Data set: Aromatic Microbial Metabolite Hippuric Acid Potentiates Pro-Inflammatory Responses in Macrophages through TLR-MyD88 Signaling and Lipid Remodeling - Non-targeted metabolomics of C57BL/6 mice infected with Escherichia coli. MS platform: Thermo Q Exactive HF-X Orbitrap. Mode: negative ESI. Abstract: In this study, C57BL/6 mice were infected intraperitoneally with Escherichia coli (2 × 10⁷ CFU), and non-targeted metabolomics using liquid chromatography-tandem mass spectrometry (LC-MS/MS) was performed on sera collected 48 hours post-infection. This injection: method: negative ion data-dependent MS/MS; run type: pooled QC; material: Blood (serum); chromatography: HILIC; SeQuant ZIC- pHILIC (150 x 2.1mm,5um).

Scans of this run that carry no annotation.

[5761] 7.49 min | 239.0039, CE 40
INTENSE [30-100%]:
99.0088, 119.9808, 137.9913, 219.9969
MODERATE [10-30%]:
61.9881, 116.9287, 124.0066, 142.0194, 176.9860, 177.9868
FAINT [0-10%]:
87.0744, 98.8751, 158.9760, 159.8941, 178.0552, 180.8390, 194.1189, 219.8618

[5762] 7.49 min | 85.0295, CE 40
INTENSE [30-100%]:
55.0190, 85.0295
MODERATE [10-30%]:
57.4257, 75.7920

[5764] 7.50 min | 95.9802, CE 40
INTENSE [30-100%]:
77.9696
MODERATE [10-30%]:
95.9808
FAINT [0-10%]:
76.9703, 79.9577, 91.0221

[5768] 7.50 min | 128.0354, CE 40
INTENSE [30-100%]:
128.0353
FAINT [0-10%]:
67.5948

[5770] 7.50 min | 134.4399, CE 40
INTENSE [30-100%]:
99.9259
MODERATE [10-30%]:
75.0085, 108.8763

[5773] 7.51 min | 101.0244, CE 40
INTENSE [30-100%]:
73.0293

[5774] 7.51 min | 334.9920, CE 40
INTENSE [30-100%]:
99.0088, 220.9931, 239.0041
MODERATE [10-30%]:
120.9769, 138.9877, 161.0263, 176.9854
FAINT [0-10%]:
92.9207, 101.0053, 135.0294, 156.8948, 234.8719, 238.9769, 278.9298, 316.8778

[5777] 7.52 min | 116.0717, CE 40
INTENSE [30-100%]:
99.9258, 116.0717
FAINT [0-10%]:
51.4395, 79.7791, 86.5858, 105.5271, 113.1961

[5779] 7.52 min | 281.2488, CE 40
INTENSE [30-100%]:
281.2489
FAINT [0-10%]:
99.0088, 111.9007

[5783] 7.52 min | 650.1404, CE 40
INTENSE [30-100%]:
74.0802, 227.8488, 304.2649, 477.0056, 570.1762, 602.1683

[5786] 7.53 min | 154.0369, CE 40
INTENSE [30-100%]:
85.0044, 127.0262
MODERATE [10-30%]:
154.0371
FAINT [0-10%]:
66.0095, 88.0000, 102.0306, 112.9058

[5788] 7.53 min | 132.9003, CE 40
INTENSE [30-100%]:
132.9002
FAINT [0-10%]:
50.9554, 97.9313

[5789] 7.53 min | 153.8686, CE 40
INTENSE [30-100%]:
153.8687
MODERATE [10-30%]:
127.0262
FAINT [0-10%]:
85.0042, 118.8993, 144.1202

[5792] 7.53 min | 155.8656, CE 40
INTENSE [30-100%]:
155.8658
FAINT [0-10%]:
65.9306

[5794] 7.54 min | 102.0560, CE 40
INTENSE [30-100%]:
73.0293, 102.0560
MODERATE [10-30%]:
54.2826, 56.6534, 63.1257, 78.9058

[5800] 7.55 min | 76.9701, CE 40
INTENSE [30-100%]:
76.9701
FAINT [0-10%]:
59.9671, 59.9851

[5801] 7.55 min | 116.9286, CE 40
INTENSE [30-100%]:
100.9259
FAINT [0-10%]:
53.5032, 115.2548

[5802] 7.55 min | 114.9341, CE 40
INTENSE [30-100%]:
97.9315, 114.9341

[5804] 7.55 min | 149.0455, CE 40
INTENSE [30-100%]:
59.0137, 77.7151, 91.8208

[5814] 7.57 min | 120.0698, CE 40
INTENSE [30-100%]:
120.0700
MODERATE [10-30%]:
61.9883
FAINT [0-10%]:
63.3627, 88.0967, 98.7497, 111.4738

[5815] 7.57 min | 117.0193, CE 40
INTENSE [30-100%]:
99.9259

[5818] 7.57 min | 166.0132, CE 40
INTENSE [30-100%]:
79.9574
FAINT [0-10%]:
80.9653, 123.0075, 166.0136

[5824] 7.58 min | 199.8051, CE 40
INTENSE [30-100%]:
162.8393, 164.8362
FAINT [0-10%]:
199.8052

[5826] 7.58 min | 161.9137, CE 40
INTENSE [30-100%]:
115.9207
MODERATE [10-30%]:
161.9139
FAINT [0-10%]:
61.9883, 99.9264

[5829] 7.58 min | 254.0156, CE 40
INTENSE [30-100%]:
61.9882
FAINT [0-10%]:
57.9328, 134.8953, 166.0545, 190.9144, 228.8458

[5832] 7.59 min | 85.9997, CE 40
INTENSE [30-100%]:
85.9997
FAINT [0-10%]:
55.6245, 58.4989, 75.8699, 80.5713

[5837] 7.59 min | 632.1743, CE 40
INTENSE [30-100%]:
61.8965, 231.1409, 231.1640, 490.4438, 511.1591, 570.1760, 602.1613

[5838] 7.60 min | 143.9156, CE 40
INTENSE [30-100%]:
99.9256
MODERATE [10-30%]:
55.9639, 135.1630

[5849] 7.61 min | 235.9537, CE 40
INTENSE [30-100%]:
61.9883, 221.1509
MODERATE [10-30%]:
191.8498
FAINT [0-10%]:
117.9289, 136.8932, 177.0928, 200.8510, 206.1269, 227.8586

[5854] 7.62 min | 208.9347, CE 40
INTENSE [30-100%]:
87.0087, 98.0677, 154.9486, 190.8505

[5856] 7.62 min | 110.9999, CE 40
INTENSE [30-100%]:
65.9985, 111.0000

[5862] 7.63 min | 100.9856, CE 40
INTENSE [30-100%]:
59.0137, 73.0295

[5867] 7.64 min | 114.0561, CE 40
INTENSE [30-100%]:
114.0561
FAINT [0-10%]:
76.1238, 83.8235, 97.9314

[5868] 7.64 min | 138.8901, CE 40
INTENSE [30-100%]:
138.8894
FAINT [0-10%]:
101.9236, 109.0244, 135.0372

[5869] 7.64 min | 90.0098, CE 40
INTENSE [30-100%]:
90.0098
FAINT [0-10%]:
56.1454

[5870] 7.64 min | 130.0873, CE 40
INTENSE [30-100%]:
130.0871
MODERATE [10-30%]:
121.2328

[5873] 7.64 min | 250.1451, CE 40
INTENSE [30-100%]:
250.1451
FAINT [0-10%]:
110.9337, 121.9993, 125.9286, 126.9292, 137.0235, 155.8526, 178.0511, 218.1181, 232.0224, 234.1135

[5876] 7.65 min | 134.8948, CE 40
INTENSE [30-100%]:
134.8948
FAINT [0-10%]:
99.9258

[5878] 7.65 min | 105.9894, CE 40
INTENSE [30-100%]:
59.9964
MODERATE [10-30%]:
105.9896
FAINT [0-10%]:
51.0077, 51.7751, 72.3629

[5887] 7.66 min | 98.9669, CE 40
INTENSE [30-100%]:
57.0610, 58.1506, 60.9929, 70.7364, 80.3484, 91.8284

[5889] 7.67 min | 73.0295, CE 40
INTENSE [30-100%]:
73.0295
FAINT [0-10%]:
50.5724, 52.9377, 53.7176, 53.9402

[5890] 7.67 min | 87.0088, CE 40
INTENSE [30-100%]:
78.9591, 87.0087

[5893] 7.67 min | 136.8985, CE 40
INTENSE [30-100%]:
99.9259
MODERATE [10-30%]:
82.0950

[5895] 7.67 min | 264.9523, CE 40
INTENSE [30-100%]:
96.9601, 121.9995, 165.0056, 246.9420
MODERATE [10-30%]:
123.9343, 264.9521
FAINT [0-10%]:
107.9396, 121.1179, 125.9292, 131.9510, 150.9453, 166.0131, 167.0211, 178.0514, 179.7801

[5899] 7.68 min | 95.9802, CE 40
INTENSE [30-100%]:
77.9697, 95.9804

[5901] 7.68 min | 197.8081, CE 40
INTENSE [30-100%]:
160.8420, 162.8393, 197.8079
MODERATE [10-30%]:
179.8938
FAINT [0-10%]:
106.9269, 163.1890

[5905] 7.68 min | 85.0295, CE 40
INTENSE [30-100%]:
72.1225, 85.0296

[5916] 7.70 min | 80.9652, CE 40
INTENSE [30-100%]:
80.9653
MODERATE [10-30%]:
78.9591
FAINT [0-10%]:
56.0203

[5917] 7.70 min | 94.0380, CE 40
INTENSE [30-100%]:
76.9701, 94.0379
FAINT [0-10%]:
62.1549, 66.0350

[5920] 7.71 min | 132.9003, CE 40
INTENSE [30-100%]:
132.9003
FAINT [0-10%]:
97.9314, 118.9414, 121.8876

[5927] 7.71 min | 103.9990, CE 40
INTENSE [30-100%]:
56.4738, 59.2005, 60.0090

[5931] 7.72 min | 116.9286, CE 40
INTENSE [30-100%]:
100.9259
FAINT [0-10%]:
72.7298, 84.7547, 110.8320

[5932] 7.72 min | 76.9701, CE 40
INTENSE [30-100%]:
76.9701
FAINT [0-10%]:
59.9671, 59.9853

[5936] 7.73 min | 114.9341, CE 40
INTENSE [30-100%]:
97.9314, 114.9342
FAINT [0-10%]:
71.0500

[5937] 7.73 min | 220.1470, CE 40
INTENSE [30-100%]:
220.1479
MODERATE [10-30%]:
205.1236
FAINT [0-10%]:
55.0365, 55.0445, 60.9930, 147.0529, 148.0532

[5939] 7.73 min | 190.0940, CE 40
INTENSE [30-100%]:
127.0771, 172.0703, 190.0941
MODERATE [10-30%]:
75.0127, 99.0546
FAINT [0-10%]:
87.0086, 116.9053, 153.1299, 158.0792, 167.0162

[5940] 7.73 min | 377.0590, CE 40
INTENSE [30-100%]:
87.0089, 116.9292, 166.0551, 167.0214
MODERATE [10-30%]:
191.0194

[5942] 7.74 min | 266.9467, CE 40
INTENSE [30-100%]:
121.9997, 165.0055, 248.9362
MODERATE [10-30%]:
125.9289, 266.9466
FAINT [0-10%]:
99.9261, 109.9338, 123.0077, 133.9455, 152.9400, 166.0134, 204.9461, 222.9572

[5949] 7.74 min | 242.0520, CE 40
INTENSE [30-100%]:
61.9883
FAINT [0-10%]:
85.0296, 198.1137

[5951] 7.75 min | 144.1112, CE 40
INTENSE [30-100%]:
99.9257
MODERATE [10-30%]:
91.2960, 100.4919, 113.7503, 119.9899

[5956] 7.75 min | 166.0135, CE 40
INTENSE [30-100%]:
79.9574
MODERATE [10-30%]:
123.0074, 166.0138
FAINT [0-10%]:
80.9652

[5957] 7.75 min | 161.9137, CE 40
INTENSE [30-100%]:
115.9207
MODERATE [10-30%]:
161.9138

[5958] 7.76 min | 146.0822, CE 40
INTENSE [30-100%]:
82.8181, 90.5883, 98.5564, 103.4988, 111.6749, 124.0658, 124.5559

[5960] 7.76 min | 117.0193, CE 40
INTENSE [30-100%]:
99.9259

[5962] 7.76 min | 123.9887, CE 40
INTENSE [30-100%]:
55.5568, 68.5283, 80.9281, 95.7247, 100.6774

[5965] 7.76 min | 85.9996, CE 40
INTENSE [30-100%]:
85.9997
FAINT [0-10%]:
74.6422

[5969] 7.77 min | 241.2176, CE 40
INTENSE [30-100%]:
61.9883, 241.2179
MODERATE [10-30%]:
179.0552
FAINT [0-10%]:
73.9268, 126.8275, 126.9350, 162.8928, 197.1549, 222.8598

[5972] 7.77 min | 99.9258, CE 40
INTENSE [30-100%]:
99.9258
FAINT [0-10%]:
51.4775, 53.7923, 56.6850, 58.0297, 68.8756, 80.2356, 81.7670, 83.0962

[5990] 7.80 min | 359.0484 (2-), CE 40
INTENSE [30-100%]:
87.0087, 167.0212, 191.0201
MODERATE [10-30%]:
57.0343, 59.0138, 71.0139, 85.0299, 101.0247, 113.0245, 124.0155, 129.0193, 134.6021, 150.0331, 230.1962, 304.2459, 506.3102
FAINT [0-10%]:
94.7494, 147.0302

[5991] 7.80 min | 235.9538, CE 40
INTENSE [30-100%]:
61.9882
MODERATE [10-30%]:
221.1506
FAINT [0-10%]:
92.8680, 100.9336, 115.9208, 191.8496, 194.2256, 217.9911

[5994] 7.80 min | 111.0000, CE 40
INTENSE [30-100%]:
65.9984, 111.0000
FAINT [0-10%]:
52.0566, 83.0140, 91.9200

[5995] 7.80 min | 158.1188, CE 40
INTENSE [30-100%]:
158.1166
MODERATE [10-30%]:
128.0503
FAINT [0-10%]:
61.9882, 82.0354, 98.0072, 111.8722, 125.9291, 130.0664

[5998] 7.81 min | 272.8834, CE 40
INTENSE [30-100%]:
116.9286, 272.8836
FAINT [0-10%]:
61.9882, 99.9259, 236.8619, 254.8733

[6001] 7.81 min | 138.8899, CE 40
INTENSE [30-100%]:
138.8894
FAINT [0-10%]:
52.6053, 62.7727, 71.2638, 109.0247
